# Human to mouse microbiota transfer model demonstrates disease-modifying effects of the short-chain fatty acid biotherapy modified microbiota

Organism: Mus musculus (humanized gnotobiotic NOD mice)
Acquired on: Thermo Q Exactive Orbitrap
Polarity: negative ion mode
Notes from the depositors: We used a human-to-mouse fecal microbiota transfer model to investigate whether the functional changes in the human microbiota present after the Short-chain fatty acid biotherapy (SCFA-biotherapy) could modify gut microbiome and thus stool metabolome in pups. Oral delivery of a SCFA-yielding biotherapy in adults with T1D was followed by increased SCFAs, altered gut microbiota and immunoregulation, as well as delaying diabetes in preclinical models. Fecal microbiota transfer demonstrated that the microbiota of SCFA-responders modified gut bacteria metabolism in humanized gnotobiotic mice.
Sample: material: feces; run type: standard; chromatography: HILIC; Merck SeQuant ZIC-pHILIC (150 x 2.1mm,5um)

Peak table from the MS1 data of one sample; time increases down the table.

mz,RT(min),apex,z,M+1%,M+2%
416.8169,21.80,5.7e4,-,-,-
522.7811,21.80,4.3e4,-,-,-
334.8546,21.81,6.4e4,-,-,-
380.8470,21.81,5.7e4,-,-,-
541.7625,21.81,5.3e4,-,-,-
572.7565,21.81,4.1e4,-,-,-
646.7230,21.81,3.4e4,-,-,-
399.8289,21.83,6.8e4,-,-,-
342.8645,21.85,2.9e4,-,-,-
94.9927,21.86,5.1e4,-,-,-
343.8599,21.86,3.6e4,-,-,-
543.7702,21.86,3.1e4,-,-,-
112.9372,21.88,3.3e4,-,-,-
601.7340,21.88,3.3e4,-,-,-
338.8366,21.91,4.1e4,-,-,-
364.8285,21.91,3.7e4,-,-,-
612.7288,21.91,3.7e4,-,-,-
616.7351,21.91,3.1e4,-,-,-
406.8170,21.93,6.1e4,-,-,-
352.8398,21.93,5.8e4,-,-,-
600.7614,21.93,3.8e4,-,-,-
370.8465,21.93,3.3e4,-,-,-
614.7405,21.93,3.2e4,-,-,-
499.7760,21.94,3.9e4,-,-,-
277.8951,21.94,3.2e4,-,-,-
478.7824,21.96,3.7e4,-,-,-
473.8055,21.96,3.2e4,-,-,-
449.8021,21.98,5.2e4,-,-,-
555.7683,21.98,3.4e4,-,-,-
573.7513,21.98,3.0e4,-,-,-
375.8262,21.98,3.0e4,-,-,-
583.7492,22.02,3.8e4,-,-,-
372.8671,22.06,3.1e4,-,-,-
582.7495,22.06,3.0e4,-,-,-
327.8629,22.09,5.5e4,-,-,-
672.7036,22.09,3.3e4,-,-,-
580.7400,22.09,3.3e4,-,-,-
260.8808,22.10,7.4e4,-,-,-
331.8464,22.10,5.7e4,-,-,-
407.8165,22.12,4.1e4,-,-,-
94.9925,22.12,4.1e4,-,-,-
597.7528,22.12,3.3e4,-,-,-
346.8463,22.14,1.4e5,-,-,-
446.7916,22.15,7.5e4,-,-,-
264.8839,22.15,4.6e4,-,-,-
284.8805,22.15,3.1e4,-,-,-
610.7207,22.15,2.9e4,-,-,-
509.7729,22.17,3.5e4,-,-,-
329.8770,22.17,3.0e4,-,-,-
590.7389,22.19,3.4e4,-,-,-
115.0037,22.20,3.0e4,-,-,-
261.1372,22.22,3.0e4,-,-,-
433.8297,22.23,2.9e4,-,-,-
364.8290,22.28,3.6e4,-,-,-
199.9102,22.28,3.4e4,-,-,-
437.8097,22.30,4.8e4,-,-,-
339.3618,22.32,3.3e4,-,-,-
325.8758,22.43,4.2e4,-,-,-
547.7805,22.43,2.9e4,-,-,-
413.8079,22.45,3.1e4,-,-,-
537.7539,22.45,3.0e4,-,-,-
498.7798,22.45,2.9e4,-,-,-
94.9927,22.48,5.5e4,-,-,-
530.7707,22.48,3.7e4,-,-,-
414.8042,22.48,3.0e4,-,-,-
550.7619,22.50,3.3e4,-,-,-
395.8226,22.51,3.5e4,-,-,-
118.9515,22.51,3.5e4,-,-,-
482.8040,22.51,3.2e4,-,-,-
192.9197,22.53,5.7e4,-,-,-
94.9926,22.58,5.4e4,-,-,-
370.8658,22.58,3.2e4,-,-,-
540.7649,22.61,3.3e4,-,-,-
612.7286,22.66,3.4e4,-,-,-
94.9927,22.68,7.6e4,-,-,-
94.9835,22.68,3.1e4,-,-,-
296.8717,22.69,4.1e4,-,-,-
529.7694,22.72,3.3e4,-,-,-
342.8646,22.74,3.1e4,-,-,-
364.8285,22.76,3.3e4,-,-,-
224.9164,22.77,3.9e4,-,-,-
614.7401,22.77,2.9e4,-,-,-
397.8325,22.82,2.9e4,-,-,-
547.7807,22.87,2.9e4,-,-,-
258.8925,22.89,3.7e4,-,-,-
616.7357,22.94,3.0e4,-,-,-
462.8079,22.95,3.2e4,-,-,-
591.7365,22.97,2.9e4,-,-,-
464.8206,22.99,4.0e4,-,-,-
412.8338,22.99,3.3e4,-,-,-
274.8855,22.99,3.2e4,-,-,-
158.9438,23.02,4.0e4,-,-,-
515.7901,23.04,3.3e4,-,-,-
519.7723,23.04,3.2e4,-,-,-
555.7651,23.04,3.0e4,-,-,-
325.8754,23.10,3.0e4,-,-,-
550.7617,23.15,3.1e4,-,-,-
311.8494,23.18,3.4e4,-,-,-
320.8494,23.18,3.0e4,-,-,-
185.1056,23.25,3.3e4,-,-,-
